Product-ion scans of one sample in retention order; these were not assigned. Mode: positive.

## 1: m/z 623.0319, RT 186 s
strong (>30%): 477.9860 540.0042 623.0316
medium (5-30%): 393.9638 413.9706 415.9664 455.9834 475.9900 541.0057 558.0158

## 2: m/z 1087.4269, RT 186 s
strong (>30%): 215.1015 243.0982 453.2295 498.1007 500.0966
medium (5-30%): 227.9857 268.1151 499.1035 501.1004 1067.4148

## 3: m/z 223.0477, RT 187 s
strong (>30%): 190.9821 207.0155 208.9946
medium (5-30%): 132.9909 169.0149 191.9836 196.9585 208.0142 209.9944 210.9908

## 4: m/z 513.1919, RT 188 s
strong (>30%): 114.0659 142.0634 170.0766 215.1019 227.9866 229.9845 268.1159
medium (5-30%): 167.0615 370.6954 391.1899

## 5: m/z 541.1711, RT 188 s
strong (>30%): 227.9865 229.9845 386.0311 541.1711
medium (5-30%): 340.1332 354.1323 363.1372 388.0297 515.1893 532.1654

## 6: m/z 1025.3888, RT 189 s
strong (>30%): 215.1016 227.9864 243.0992 268.1166 498.0998 500.0958
medium (5-30%): 229.9855 409.2022 499.1024 501.1007

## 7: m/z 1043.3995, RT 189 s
strong (>30%): 215.1017 243.0990 268.1167 409.2026 498.0993 500.0973
medium (5-30%): 227.9864 229.9850 499.1031 501.1006

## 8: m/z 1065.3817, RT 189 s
strong (>30%): 1063.3828 1065.3826
weak (<5%): 541.1688 541.6753 1019.3632 1021.3506 1061.5470 1062.5599

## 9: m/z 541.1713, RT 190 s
strong (>30%): 150.0695 227.9867 229.9846 283.1403 340.1324 386.0329 388.0309 538.2533 538.7529 541.1712

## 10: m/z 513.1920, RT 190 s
strong (>30%): 150.0696 308.1178 507.2291
medium (5-30%): 170.0766 229.9841 355.1584 435.6830 457.6992 485.2196 494.2246

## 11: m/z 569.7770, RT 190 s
strong (>30%): 140.0837 150.0697 168.0821
medium (5-30%): 251.1268 334.1684 414.2123 417.2083 435.2318 436.2364 474.2110

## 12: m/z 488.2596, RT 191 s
strong (>30%): 142.0637 150.0694 170.0766
medium (5-30%): 114.0662 215.1019 226.1400 295.1539 298.1647 308.1496 376.7130

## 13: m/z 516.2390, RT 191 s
strong (>30%): 150.0698 308.1186 516.2391
medium (5-30%): 309.1215 355.1567 435.6835 457.6981 494.2264 507.2300 507.7353

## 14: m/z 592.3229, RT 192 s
strong (>30%): 140.0845 150.0694 168.0819
medium (5-30%): 70.0339 142.0637 215.1014 227.9860 243.0988 251.1255 334.1667

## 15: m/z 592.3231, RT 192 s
strong (>30%): 140.0842 150.0693 168.0819
medium (5-30%): 70.0346 186.0937 215.1002 243.0986 251.1237 334.1670 436.2383

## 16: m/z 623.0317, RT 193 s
strong (>30%): 540.0038 623.0318
medium (5-30%): 393.9632 413.9701 415.9672 455.9829 475.9897 477.9860 541.0067 558.0153

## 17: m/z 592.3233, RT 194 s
strong (>30%): 140.0843 150.0698 168.0818
medium (5-30%): 70.0336 151.0714 215.1025 243.0986 251.1249 295.1537 334.1665

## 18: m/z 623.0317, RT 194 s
strong (>30%): 540.0034 623.0316
medium (5-30%): 393.9641 413.9716 415.9663 455.9829 475.9902 477.9853 541.0064 558.0151

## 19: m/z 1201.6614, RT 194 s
strong (>30%): 420.1867 1183.6488 1184.6482
medium (5-30%): 150.0702 168.0813 243.0988 1123.5126 1185.6556 1199.5016 1201.6566

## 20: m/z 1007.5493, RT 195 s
strong (>30%): 1007.5488
weak (<5%): 150.0695 420.1875 421.1860 512.2545 512.7566 963.5239 964.5280 989.5377 990.5413

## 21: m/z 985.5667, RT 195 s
strong (>30%): 334.1669 352.1789 386.1997 387.2027 465.2659 967.5548
medium (5-30%): 168.0814 209.1122 466.2699 968.5587

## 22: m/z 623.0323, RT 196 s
strong (>30%): 477.9861 540.0042 623.0317
medium (5-30%): 331.9446 393.9638 413.9713 415.9676 455.9838 475.9892 558.0157

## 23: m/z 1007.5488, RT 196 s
strong (>30%): 1007.5511
medium (5-30%): 166.0663 215.1019 243.0976 420.1865 421.1887 436.1825 437.1835 437.2362 989.5092

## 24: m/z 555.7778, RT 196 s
strong (>30%): 150.0699 475.2173 475.7191
medium (5-30%): 112.0503 140.0480 140.0844 168.0810 215.1016 389.1748 476.2191

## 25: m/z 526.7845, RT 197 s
strong (>30%): 114.0660 136.0895 142.0639 150.0696 215.1233 391.1909
medium (5-30%): 181.1148 197.1111 308.1501 409.2014

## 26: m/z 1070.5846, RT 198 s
strong (>30%): 209.1120 386.2006 1052.5735
medium (5-30%): 150.0698 181.1144 384.2062 387.2043 469.2406 550.2861 1053.5762

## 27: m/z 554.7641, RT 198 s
strong (>30%): 150.0695 475.2168 475.7186
medium (5-30%): 140.0852 168.0819 274.1315 416.6759 466.2128 476.2205 554.7643

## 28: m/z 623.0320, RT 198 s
strong (>30%): 477.9855 540.0042 623.0318
medium (5-30%): 393.9645 413.9708 415.9658 455.9834 475.9883 541.0060 558.0154

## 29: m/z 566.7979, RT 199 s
strong (>30%): 142.0635 150.0696 170.0766 215.1015 308.1496
medium (5-30%): 114.0662 158.0971 186.0934 295.1536 324.1471

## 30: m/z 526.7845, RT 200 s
strong (>30%): 150.0697 308.1160 520.2427
medium (5-30%): 136.0879 140.0824 142.0634 384.2061 391.1907 395.1758 507.2322

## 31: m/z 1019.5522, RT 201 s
strong (>30%): 243.0981 334.1671 352.1785 420.1856 465.2660 1001.5396
medium (5-30%): 168.0819 421.1903 466.2700 1002.5423

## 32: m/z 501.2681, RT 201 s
strong (>30%): 140.0840 150.0695 168.0819 170.0769 334.1671 389.7223
medium (5-30%): 215.1014 226.1396 295.1531 390.2219

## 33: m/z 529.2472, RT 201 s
strong (>30%): 150.0697 529.2469
medium (5-30%): 140.0844 308.1186 368.1667 448.6931 507.2360 507.7350 520.2400 520.7431

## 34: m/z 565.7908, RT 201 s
strong (>30%): 114.0646 142.0629 150.0690 215.1008
medium (5-30%): 151.0721 170.0757 243.1008 484.2260 518.7281 563.1371

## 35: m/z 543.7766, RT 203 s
strong (>30%): 114.0657 142.0638 150.0696 170.0765 215.1034 215.1200 391.1908
medium (5-30%): 197.1107 361.6903 409.2017

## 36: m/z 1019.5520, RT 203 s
strong (>30%): 168.0819 243.0986 334.1665 352.1792 420.1865 465.2666 1001.5401
medium (5-30%): 421.1891 466.2681 1002.5440

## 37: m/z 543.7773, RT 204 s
strong (>30%): 114.0659 142.0639 150.0698 170.0767 215.1033 391.1905
medium (5-30%): 197.1107 215.1197 250.1056 409.2026

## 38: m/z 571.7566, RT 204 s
strong (>30%): 492.2100 492.7111
medium (5-30%): 150.0698 308.1174 331.1269 433.6674 483.2066 483.7069 493.2128 571.7553

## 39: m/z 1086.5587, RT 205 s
strong (>30%): 150.0694 243.0989 420.1860
medium (5-30%): 215.1018 215.1197 384.2043 391.1891 421.1879 571.7565 1086.5610

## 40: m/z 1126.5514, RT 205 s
strong (>30%): 1126.5516
medium (5-30%): 215.1018 243.0981 580.0093 967.4578 968.4636
weak (<5%): 409.2053 578.0092 579.0157 969.4693

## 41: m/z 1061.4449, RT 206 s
strong (>30%): 1059.4453 1061.4442
medium (5-30%): 571.7601
weak (<5%): 243.0979 500.0988 501.0973 985.4393 1015.4272 1016.4340 1017.4188

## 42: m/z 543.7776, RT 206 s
strong (>30%): 114.0667 142.0636 150.0695 170.0766 197.1110 215.1050 391.1898
medium (5-30%): 247.1403 384.2073 441.2371

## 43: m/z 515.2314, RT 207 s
strong (>30%): 150.0699 308.1180 515.2304
medium (5-30%): 142.0628 184.0329 294.1191 354.1480 493.2212 506.2274 506.7278

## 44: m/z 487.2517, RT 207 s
strong (>30%): 150.0700 170.0776 170.0962 268.1178
medium (5-30%): 142.1003 167.0616 215.1009 295.1526 384.7115 419.2232

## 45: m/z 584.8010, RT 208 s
strong (>30%): 140.0841 150.0694 168.0819 334.1650
medium (5-30%): 169.0853 251.1248 447.2588 450.2596 464.2592 558.0107

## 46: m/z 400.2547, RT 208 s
strong (>30%): 114.1021 170.0977 188.0341
medium (5-30%): 115.1058 138.0688 154.1013 186.1308 189.0369 205.0618
weak (<5%): 171.0997

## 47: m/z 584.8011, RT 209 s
strong (>30%): 140.0842 150.0692 168.0822 334.1669 558.0158
medium (5-30%): 186.0910 215.1008 251.1284 371.7012 429.2423

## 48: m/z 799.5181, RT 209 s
strong (>30%): 114.1021 188.0331 205.0628 559.3281 767.4930 768.4947 799.5184
medium (5-30%): 374.1827 496.2670 769.4982

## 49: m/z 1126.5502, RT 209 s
strong (>30%): 1126.5518
medium (5-30%): 967.4639 968.4585
weak (<5%): 168.0807 420.1872 593.7711 969.4709 1093.4297 1094.4294 1095.4397

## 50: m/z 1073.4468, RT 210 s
strong (>30%): 243.0986 308.1502 326.1614 439.2498 498.0994 500.0976
medium (5-30%): 215.1014 440.2532 499.1024 501.1005

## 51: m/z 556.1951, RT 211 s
strong (>30%): 227.9863 229.9844 556.1954
medium (5-30%): 378.1606 386.0317 388.0291 533.1825 545.2379 546.1912 547.1879

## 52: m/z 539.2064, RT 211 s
strong (>30%): 114.0662 142.0632 170.0760 215.1010 227.9864 229.9848 298.1652 308.1502 376.7140
medium (5-30%): 226.1395

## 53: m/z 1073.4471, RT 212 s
strong (>30%): 243.0984 308.1497 326.1616 439.2497 498.0992 500.0976
medium (5-30%): 215.1015 327.1652 440.2538 499.1025

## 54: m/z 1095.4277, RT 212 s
strong (>30%): 1093.4312 1095.4275
medium (5-30%): 197.1079 308.1475 386.1971
weak (<5%): 150.0687 168.0810 295.1546 297.1663 580.3391

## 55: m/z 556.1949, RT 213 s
strong (>30%): 150.0697 197.1084 227.9861 229.9839 388.0291 556.1951
medium (5-30%): 140.0841 386.0275 391.1960 547.1862

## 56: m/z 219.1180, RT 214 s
strong (>30%): 86.0675
medium (5-30%): 70.9504 73.9933 87.0692 88.0111 105.0400 117.0433 129.0449 130.0612 156.0368

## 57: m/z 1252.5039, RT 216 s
strong (>30%): 1250.5000 1252.5059
medium (5-30%): 1075.4188 1077.4172 1091.4034 1248.4912 1249.4922
weak (<5%): 1076.4220 1078.4214 1092.4094

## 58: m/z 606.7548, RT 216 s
strong (>30%): 142.0635 158.0597 158.0958 170.0770 186.0942 215.1017 227.9867 229.9851 308.1484 391.1947

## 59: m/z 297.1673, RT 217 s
strong (>30%): 197.1085
medium (5-30%): 81.0410 137.0363 198.1115
weak (<5%): 133.0751 143.0658 161.0757 183.0970 185.1144 243.1236

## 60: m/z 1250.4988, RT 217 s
strong (>30%): 1248.4889 1250.4958
medium (5-30%): 1045.3667 1047.3717
weak (<5%): 1046.3783 1048.3707 1075.4137 1077.4286 1078.4143 1092.4028

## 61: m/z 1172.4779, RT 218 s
strong (>30%): 436.2393 1170.4790 1172.4772
medium (5-30%): 168.0816 436.1813 602.3171 1011.3832 1012.3890 1013.3823 1014.3932

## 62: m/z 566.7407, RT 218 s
strong (>30%): 114.0662 136.0881 142.0638 150.0700 181.1154 197.1109 215.1229 227.9880 229.9848 391.1912

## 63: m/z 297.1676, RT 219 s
strong (>30%): 197.1085
medium (5-30%): 69.0394 117.0466 131.0611 137.0363 143.0645 159.0957 169.0801 198.1120 281.1761

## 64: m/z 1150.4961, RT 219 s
strong (>30%): 181.1149 209.1122 215.1219 384.2054 391.1912 464.1130 466.1117 550.2827 1132.4850
medium (5-30%): 1130.4867

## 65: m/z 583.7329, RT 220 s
strong (>30%): 114.0657 142.0638 170.0765 215.1024 215.1213 227.9865 229.9848 361.6901 391.1910 488.2251

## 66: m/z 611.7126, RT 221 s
strong (>30%): 531.1661 531.6677 532.1660 532.6669 611.7117
medium (5-30%): 227.9864 229.9846 354.1313 523.1606 533.1674

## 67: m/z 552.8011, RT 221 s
strong (>30%): 140.0845 150.0698 168.0818 181.1142 417.2076
medium (5-30%): 136.0890 209.1128 251.1254 334.1662 436.2399

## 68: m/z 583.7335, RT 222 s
strong (>30%): 488.2258 488.7277
medium (5-30%): 142.0640 150.0695 170.0760 229.9841 391.1912 489.2273 580.7798 581.2828

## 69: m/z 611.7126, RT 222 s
strong (>30%): 531.1656 531.6676 532.1652 532.6668 611.7132
medium (5-30%): 227.9861 229.9855 388.0291 523.1595 533.1666

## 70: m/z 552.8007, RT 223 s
strong (>30%): 140.0842 150.0695 168.0819 181.1147 417.2080
medium (5-30%): 136.0890 209.1116 251.1259 334.1675 436.2390

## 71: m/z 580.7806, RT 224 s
strong (>30%): 488.2255 488.7270 580.7806
medium (5-30%): 140.0843 150.0698 168.0822 274.1314 429.6830 479.2193 489.2281

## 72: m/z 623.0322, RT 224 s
strong (>30%): 540.0041 623.0317
medium (5-30%): 393.9646 413.9714 415.9678 455.9828 475.9892 477.9855 541.0069 558.0163

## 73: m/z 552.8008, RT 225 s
strong (>30%): 140.0844 150.0699 168.0818 181.1149 417.2078
medium (5-30%): 136.0891 209.1118 251.1253 334.1676 436.2392

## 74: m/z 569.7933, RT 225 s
strong (>30%): 140.0845 150.0696 168.0821 215.1018 417.2082
medium (5-30%): 170.0771 243.0980 251.1257 334.1675 436.2389

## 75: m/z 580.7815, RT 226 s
strong (>30%): 140.0843 150.0697 168.0820 215.1020 488.2253 488.7280
medium (5-30%): 243.0986 417.2071 436.2385 580.7805

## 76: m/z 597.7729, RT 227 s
strong (>30%): 505.2182 505.7195 597.7732
medium (5-30%): 150.0697 308.1184 446.6775 496.2123 506.2211
weak (<5%): 447.1788 506.7216

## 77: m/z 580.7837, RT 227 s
strong (>30%): 140.0844 150.0697 168.0819 215.1021 417.2080
medium (5-30%): 170.0767 243.0984 251.1255 436.2383 488.2262

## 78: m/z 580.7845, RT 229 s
strong (>30%): 140.0844 150.0696 168.0820 215.1015 417.2078
medium (5-30%): 170.0769 243.0983 251.1251 334.1667 436.2379

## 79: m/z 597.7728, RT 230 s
strong (>30%): 505.2186 505.7197 597.7728
medium (5-30%): 150.0695 308.1186 446.6774 496.2126 506.2212 506.7224
weak (<5%): 447.1783

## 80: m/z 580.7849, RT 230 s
strong (>30%): 140.0845 150.0695 168.0819 215.1021 417.2070
medium (5-30%): 170.0770 243.0992 251.1251 334.1667 436.2393

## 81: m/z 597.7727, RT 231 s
strong (>30%): 505.2183 505.7199 597.7721
medium (5-30%): 150.0700 308.1175 446.6783 447.1784 496.2127 506.2202 506.7221

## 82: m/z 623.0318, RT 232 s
strong (>30%): 540.0046 623.0319
medium (5-30%): 331.9437 393.9641 413.9710 455.9831 475.9909 477.9861 541.0066 558.0153

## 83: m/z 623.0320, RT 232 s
strong (>30%): 477.9854 540.0044 623.0323
medium (5-30%): 331.9452 393.9641 413.9714 415.9659 455.9828 475.9892 558.0156

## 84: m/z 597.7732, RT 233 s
strong (>30%): 505.2180 505.7184 597.7714
medium (5-30%): 150.0704 308.1180 446.6761 496.2139 506.2220 506.7214
weak (<5%): 140.0841

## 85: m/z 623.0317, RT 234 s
strong (>30%): 540.0038 623.0314
medium (5-30%): 331.9437 393.9634 413.9718 415.9670 455.9826 475.9892 477.9850 558.0146

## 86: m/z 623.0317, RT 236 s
strong (>30%): 477.9852 540.0042 623.0317
medium (5-30%): 331.9449 393.9633 413.9716 415.9671 455.9829 475.9895 558.0156

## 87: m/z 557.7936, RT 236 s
strong (>30%): 142.0997 150.0702 170.0771 170.0970 391.1906
medium (5-30%): 197.1110 215.1023 250.1050 412.2364 419.2235

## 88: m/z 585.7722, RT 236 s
strong (>30%): 506.2261 506.7280 585.7720
medium (5-30%): 150.0700 308.1156 447.6845 492.2102 492.7144 497.2193 507.2280

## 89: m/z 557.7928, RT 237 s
strong (>30%): 142.1009 150.0694 170.0769 170.0970 215.1020 391.1918
medium (5-30%): 168.0819 197.1106 215.1206 243.1015

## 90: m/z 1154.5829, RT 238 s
strong (>30%): 436.2396 1154.5830
medium (5-30%): 150.0709 168.0826 420.1829 602.3154 995.4960 996.4928 1138.5719 1139.5797

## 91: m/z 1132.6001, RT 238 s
strong (>30%): 243.0989 420.1855
medium (5-30%): 150.0694 215.1001 308.1508 412.2367 421.1899 503.2243 1114.5858 1115.5997

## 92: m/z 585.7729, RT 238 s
strong (>30%): 140.0845 150.0686 168.0814 184.0343 215.1003 495.2318 506.2256 506.7263 507.2268 558.0184

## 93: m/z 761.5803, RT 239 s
strong (>30%): 121.0766 135.0943 173.1136 273.1725 599.4824 617.4937 618.4966 635.5051 636.5063 653.5124

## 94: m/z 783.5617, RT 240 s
strong (>30%): 783.5629
weak (<5%): 391.2450 506.7140 522.6981 523.1932 616.7452 622.0242 671.4295 675.9989 781.2112

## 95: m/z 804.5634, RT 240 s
strong (>30%): 142.0647 196.1159 213.1437 326.2347 439.3231 552.4108 553.4140
medium (5-30%): 227.1607 327.2390 440.3247

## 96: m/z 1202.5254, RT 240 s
strong (>30%): 1200.5250 1202.5245
medium (5-30%): 140.0842 168.0813 334.1679 436.2390 632.3665 1041.4352 1042.4312 1043.4346

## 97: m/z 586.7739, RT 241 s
strong (>30%): 140.0843 168.0821 215.1010 417.2065
medium (5-30%): 170.0762 184.0336 243.0982 251.1244 334.1660 436.2390

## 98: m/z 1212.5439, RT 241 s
strong (>30%): 1212.5439
medium (5-30%): 1027.4395 1028.4434 1029.4407
weak (<5%): 308.1422 437.2437 614.7544 1030.4368 1209.6212 1210.6270

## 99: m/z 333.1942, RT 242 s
strong (>30%): 333.1931
medium (5-30%): 81.0409 93.0404 105.0426 107.0600 131.0618 143.0617 147.0583 159.0931 304.2644

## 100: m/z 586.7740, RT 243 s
strong (>30%): 140.0843 168.0819 417.2060
medium (5-30%): 150.0695 170.0770 184.0338 215.1020 334.1655 436.2381 558.0152

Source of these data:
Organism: Rivulariaceae (cyanobacteria)
Mass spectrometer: maXis
Sample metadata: extract: crude extract; method: C18 reversed phase LC-MS/MS, maXis Q-TOF, ESI
Study: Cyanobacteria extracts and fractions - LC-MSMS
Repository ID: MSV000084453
